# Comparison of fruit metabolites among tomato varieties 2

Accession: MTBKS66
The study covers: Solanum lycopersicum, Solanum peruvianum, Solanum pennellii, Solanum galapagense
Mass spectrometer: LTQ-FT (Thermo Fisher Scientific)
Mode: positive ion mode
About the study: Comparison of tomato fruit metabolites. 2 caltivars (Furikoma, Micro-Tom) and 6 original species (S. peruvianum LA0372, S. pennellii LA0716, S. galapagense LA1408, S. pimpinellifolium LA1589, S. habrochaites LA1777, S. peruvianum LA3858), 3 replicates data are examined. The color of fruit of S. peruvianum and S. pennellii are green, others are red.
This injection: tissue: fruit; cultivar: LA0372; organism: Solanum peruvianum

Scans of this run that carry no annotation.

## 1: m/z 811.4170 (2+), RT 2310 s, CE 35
# ProductMz, RA [%]
666.1611, 13
680.2332, 53
680.9808, 14
722.7760, 16
723.4526, 5
728.0691, 7
736.7483, 100
737.4705, 31
788.2789, 19
788.9683, 6
793.2808, 5
794.0629, 8
1065.4983, 6
1066.4105, 7
1164.4380, 9
1165.5015, 18
1166.4482, 6
1221.6027, 5
1222.5586, 9

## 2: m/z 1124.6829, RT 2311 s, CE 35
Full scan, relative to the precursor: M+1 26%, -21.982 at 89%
# ProductMz, RA [%]
995.5829, 8
1038.6564, 4
1065.7815, 34
1066.6345, 100
1105.8066, 7
1106.6409, 28

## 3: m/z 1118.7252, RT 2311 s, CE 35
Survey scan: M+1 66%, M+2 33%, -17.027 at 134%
# ProductMz, RA [%]
397.4488, 11
486.2423, 22
610.6837, 32
665.6642, 19
795.3540, 41
890.3221, 32
1060.3116, 14
1069.9092, 22
1091.7120, 100
1099.9542, 23

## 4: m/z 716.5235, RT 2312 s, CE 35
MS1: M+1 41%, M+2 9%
# ProductMz, RA [%]
575.4520, 100

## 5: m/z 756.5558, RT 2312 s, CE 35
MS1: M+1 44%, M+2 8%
# ProductMz, RA [%]
277.2253, 16
430.3626, 8
441.1210, 10
478.3800, 58
496.2980, 74
500.3846, 100
517.9496, 19
573.5420, 10
575.6144, 72
576.4634, 14
581.2534, 15
599.5852, 10
605.5556, 21
606.9583, 14
615.4479, 20
666.7763, 35
687.8097, 15
695.5343, 24
711.6940, 36
734.2841, 27
735.1308, 16
736.2500, 12

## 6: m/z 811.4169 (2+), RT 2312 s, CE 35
# ProductMz, RA [%]
666.3254, 10
680.2518, 48
680.8702, 12
722.9666, 20
736.8090, 100
737.5428, 31
788.5347, 20
793.6625, 12
802.1899, 6
995.5398, 4
1065.4619, 5
1066.5179, 7
1164.5148, 10
1165.5443, 21
1166.4675, 5
1222.4678, 8
1223.4978, 5

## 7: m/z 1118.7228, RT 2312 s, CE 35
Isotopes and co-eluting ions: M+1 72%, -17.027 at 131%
# ProductMz, RA [%]
338.1573, 48
485.3731, 28
576.4143, 17
664.5760, 73
986.4752, 98
1009.8655, 100
1098.5076, 86
1100.6466, 25

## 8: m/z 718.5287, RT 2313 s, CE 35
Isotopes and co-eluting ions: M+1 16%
# ProductMz, RA [%]
575.5051, 10
577.3351, 100

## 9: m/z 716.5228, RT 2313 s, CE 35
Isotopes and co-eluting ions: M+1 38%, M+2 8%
# ProductMz, RA [%]
575.4179, 100

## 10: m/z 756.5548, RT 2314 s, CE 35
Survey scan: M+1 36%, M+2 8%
# ProductMz, RA [%]
405.1920, 7
478.3182, 100
479.3417, 12
494.2598, 7
496.3686, 49
500.3765, 65
518.2092, 6
526.7781, 11
571.3950, 28
573.5339, 56
575.3356, 23
603.6351, 6
614.1029, 6
615.5777, 12
627.2201, 33
638.2748, 12
643.9260, 6
711.3214, 34
712.2790, 9
713.2601, 15
734.3450, 22
738.0916, 18

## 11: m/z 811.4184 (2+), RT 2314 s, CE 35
# ProductMz, RA [%]
666.2319, 13
667.0032, 4
680.2517, 48
680.9978, 16
722.9570, 13
728.0963, 6
736.7852, 100
737.4894, 33
788.4781, 21
793.5434, 9
1065.5347, 7
1066.6299, 7
1164.5022, 7
1165.5277, 20
1166.5630, 5
1221.7521, 4
1222.5775, 6

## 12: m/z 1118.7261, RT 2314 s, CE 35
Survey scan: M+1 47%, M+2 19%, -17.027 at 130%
# ProductMz, RA [%]
339.1649, 5
445.9645, 15
609.5120, 100
610.5125, 36
681.3401, 11
682.1666, 18
851.2148, 19
862.3324, 20
971.6155, 32
1007.1125, 9
1008.5173, 13
1100.4929, 18
1104.3889, 10

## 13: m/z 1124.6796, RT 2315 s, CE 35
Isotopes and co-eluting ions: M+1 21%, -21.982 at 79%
# ProductMz, RA [%]
995.7228, 6
1038.6212, 4
1065.7532, 39
1066.6384, 100
1096.6206, 4
1105.6934, 7
1106.6444, 30

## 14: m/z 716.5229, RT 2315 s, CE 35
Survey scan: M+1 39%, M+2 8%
# ProductMz, RA [%]
575.4516, 100

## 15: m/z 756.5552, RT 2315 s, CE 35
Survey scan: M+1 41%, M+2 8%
# ProductMz, RA [%]
284.2142, 32
467.6525, 9
478.4473, 84
492.9143, 12
496.4091, 33
500.3079, 100
518.4519, 11
528.6446, 6
553.4938, 61
571.0904, 44
573.5345, 21
575.7562, 8
576.7128, 10
615.4585, 16
635.5447, 9
658.4859, 5
703.1146, 10
710.0704, 8
713.5108, 18
716.4186, 11
733.7200, 10
737.9140, 39

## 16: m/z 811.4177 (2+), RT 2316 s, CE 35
# ProductMz, RA [%]
666.2189, 13
680.4049, 59
722.9461, 12
728.5408, 4
736.9393, 100
737.9705, 5
788.3516, 14
788.9970, 8
793.7454, 6
995.4307, 5
1065.5233, 5
1066.5640, 6
1164.5004, 8
1165.4985, 20
1166.4775, 5
1222.5283, 6

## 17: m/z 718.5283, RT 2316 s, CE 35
# ProductMz, RA [%]
575.4536, 8
576.6289, 19
577.4074, 100

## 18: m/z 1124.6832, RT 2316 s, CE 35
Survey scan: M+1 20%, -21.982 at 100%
# ProductMz, RA [%]
994.5481, 7
995.5720, 6
1038.5862, 4
1065.6360, 81
1066.6089, 100
1105.7010, 19
1106.6355, 25

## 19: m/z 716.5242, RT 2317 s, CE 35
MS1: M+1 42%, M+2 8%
# ProductMz, RA [%]
575.4346, 100

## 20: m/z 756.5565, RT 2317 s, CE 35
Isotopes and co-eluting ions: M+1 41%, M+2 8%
# ProductMz, RA [%]
422.2875, 10
455.2473, 27
476.1726, 20
478.3235, 63
479.4283, 19
496.2415, 95
499.4245, 16
500.3719, 83
518.2987, 9
556.4301, 40
573.7244, 14
594.3569, 37
605.8869, 28
615.6610, 14
710.0166, 33
711.3760, 55
712.5755, 63
713.6384, 20
720.1692, 13
734.6874, 100
736.1591, 36
739.2925, 21

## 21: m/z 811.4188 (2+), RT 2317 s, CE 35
# ProductMz, RA [%]
666.3987, 13
680.2464, 36
680.9599, 12
722.9787, 12
736.9214, 100
738.0023, 5
788.3076, 14
788.9216, 8
794.0730, 7
1066.5143, 7
1164.6417, 8
1165.5809, 15
1166.5360, 5
1222.5424, 9

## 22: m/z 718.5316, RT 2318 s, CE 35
# ProductMz, RA [%]
575.6071, 9
577.3249, 100

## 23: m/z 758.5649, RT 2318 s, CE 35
# ProductMz, RA [%]
317.7664, 10
327.1516, 19
460.2906, 11
461.1929, 10
479.7987, 11
497.5540, 40
500.3398, 11
501.1882, 42
502.6726, 14
519.2736, 23
561.1255, 13
573.3989, 100
581.5978, 13
609.3417, 23
611.3098, 45
683.4200, 25
693.9785, 46
705.2929, 12
716.2072, 24
717.2580, 24
726.5247, 10
744.4373, 24

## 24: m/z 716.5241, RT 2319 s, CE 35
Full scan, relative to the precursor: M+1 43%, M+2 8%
# ProductMz, RA [%]
575.4157, 100

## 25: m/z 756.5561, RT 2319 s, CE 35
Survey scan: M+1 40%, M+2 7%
# ProductMz, RA [%]
365.0626, 13
459.4033, 4
478.3990, 34
493.9607, 11
496.1990, 70
500.4404, 76
518.3024, 32
545.4277, 13
558.8985, 6
573.2217, 10
594.6323, 100
601.9763, 7
614.1900, 15
638.5614, 14
666.0023, 18
711.2617, 36
712.0425, 12
733.3466, 11
735.2930, 53

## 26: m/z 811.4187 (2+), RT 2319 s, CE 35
# ProductMz, RA [%]
666.2066, 14
666.9973, 5
680.4440, 55
722.8526, 13
727.8500, 4
736.4530, 20
737.0865, 100
788.2988, 15
789.1682, 7
793.5874, 6
794.3317, 4
802.1434, 5
1066.4851, 7
1164.4866, 6
1165.5327, 16
1166.5796, 7
1222.5830, 8

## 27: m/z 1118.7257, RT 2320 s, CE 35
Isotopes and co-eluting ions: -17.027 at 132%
# ProductMz, RA [%]
401.9740, 16
600.3719, 25
610.4440, 39
681.2375, 32
794.3662, 100
838.6082, 24
1015.2532, 11
1043.3396, 12
1056.5271, 16
1100.7191, 59

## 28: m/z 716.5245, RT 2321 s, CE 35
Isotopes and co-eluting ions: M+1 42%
# ProductMz, RA [%]
575.4174, 100

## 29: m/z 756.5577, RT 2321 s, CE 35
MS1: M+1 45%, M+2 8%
# ProductMz, RA [%]
320.2150, 12
419.2064, 21
447.5164, 17
457.2739, 16
478.4135, 100
479.5798, 32
480.2213, 13
496.0594, 80
496.6981, 22
500.3843, 52
505.4201, 16
573.5903, 22
605.9727, 74
615.4421, 52
666.3987, 29
685.7906, 12
691.2329, 13
712.6567, 15
730.9982, 46
734.6113, 40
735.9734, 9
738.7269, 13

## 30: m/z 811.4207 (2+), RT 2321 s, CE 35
# ProductMz, RA [%]
666.1939, 13
667.0729, 5
680.2231, 44
680.9849, 14
722.7443, 12
723.3815, 6
728.2494, 5
736.7476, 100
737.5001, 30
788.4597, 20
793.6694, 8
1065.4229, 4
1066.4980, 9
1164.6646, 9
1165.5696, 17
1166.5266, 6
1221.7115, 6
1222.5189, 11
